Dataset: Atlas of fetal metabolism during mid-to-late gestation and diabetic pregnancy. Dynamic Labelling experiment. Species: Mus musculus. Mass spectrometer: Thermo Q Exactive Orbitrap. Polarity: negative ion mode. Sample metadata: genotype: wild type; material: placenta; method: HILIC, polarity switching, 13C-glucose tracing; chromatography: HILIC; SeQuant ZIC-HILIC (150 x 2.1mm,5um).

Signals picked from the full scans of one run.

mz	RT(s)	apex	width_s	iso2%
329.159	717	2.0e4	17	-
476.144	717	1.8e4	13	-
240.143	717	1.5e4	257	-
180.032	717	1.4e4	233	-
208.097	717	1.2e4	227	-
385.015	717	1.2e4	13	-
560.948	717	1.1e4	13	-
276.931	720	7.3e4	220	-
229.079	720	2.6e4	27	-
205.053	720	2.5e4	20	-
397.018	720	2.3e4	23	-
412.992	720	1.4e4	13	-
263.067	720	1.3e4	17	-
152.001	720	1.2e4	217	-
480.097	720	1.1e4	17	-
194.090	723	3.2e4	30	-
210.085	723	1.9e4	26	-
196.064	723	1.2e4	30	-
153.091	723	1.0e4	40	-
278.920	723	9.8e3	23	-
125.899	727	1.7e4	36	-
412.862	727	1.4e4	106	-
158.081	727	9.2e3	30	-
208.934	730	1.8e5	49	-
286.911	730	9.7e4	40	-
210.931	730	7.8e4	43	-
310.901	730	5.7e4	40	-
288.908	730	4.3e4	53	-
134.893	730	3.7e4	53	-
77.968	730	2.5e4	1258	-
209.933	730	1.8e4	46	-
287.911	730	1.6e4	36	-
417.179	730	1.2e4	43	-
226.108	730	1.2e4	143	-
364.888	730	1.0e4	13	-
246.056	733	1.9e4	43	-
156.102	733	1.4e4	332	-
311.901	733	1.3e4	36	-
240.889	733	1.2e4	27	-
330.859	733	1.1e4	13	-
341.191	737	1.1e5	20	-
233.923	737	9.3e4	56	-
173.095	737	1.9e4	17	-
172.949	737	1.5e4	33	-
185.044	737	1.1e4	30	-
155.946	740	1.6e5	80	-
174.953	740	1.5e5	76	-
384.191	740	1.5e5	20	-
156.076	740	1.3e5	17	-
301.050	740	1.2e5	20	-
293.063	740	1.1e5	20	-
391.179	740	8.6e4	13	-
362.147	740	8.2e4	20	-
211.059	740	7.0e4	20	-
231.062	740	5.6e4	20	-
174.101	740	4.7e4	17	-
317.024	740	4.5e4	20	-
485.025	740	4.3e4	17	-
315.044	740	3.9e4	20	-
341.042	740	3.9e4	20	-
384.129	740	3.8e4	23	-
279.068	740	3.5e4	17	-
194.033	740	3.2e4	17	-
251.052	740	3.2e4	20	-
271.081	740	2.7e4	17	-
455.013	740	2.7e4	17	-
284.071	740	2.6e4	17	-
407.047	740	2.6e4	13	-
365.191	740	2.5e4	17	-
337.026	740	2.2e4	17	-
407.014	740	2.0e4	13	-
233.059	740	1.8e4	13	-
94.982	740	1.8e4	129	-
166.060	740	1.8e4	43	-
476.995	740	1.7e4	13	-
268.901	740	1.6e4	43	-
391.033	740	1.4e4	13	-
347.068	740	1.4e4	13	-
92.033	740	1.2e4	93	-
163.112	740	9.1e3	56	-
310.914	743	2.7e4	153	-
125.899	743	2.3e4	36	-
424.121	743	1.8e4	13	-
369.050	743	1.7e4	13	-
260.128	743	1.2e4	50	-
154.953	743	1.2e4	26	-
154.939	743	1.0e4	30	-
89.041	743	9.8e3	23	-
209.008	747	7.4e4	13	-
293.890	747	3.0e4	37	-
201.076	747	1.8e4	217	-
284.023	747	1.1e4	17	-
144.065	747	1.0e4	26	-
117.927	753	1.5e5	140	-
192.910	753	1.0e5	123	-
273.883	753	9.2e4	113	-
350.859	753	6.5e4	49	16
99.924	753	4.5e4	146	-
176.894	753	4.2e4	123	-
259.920	753	3.7e4	230	-
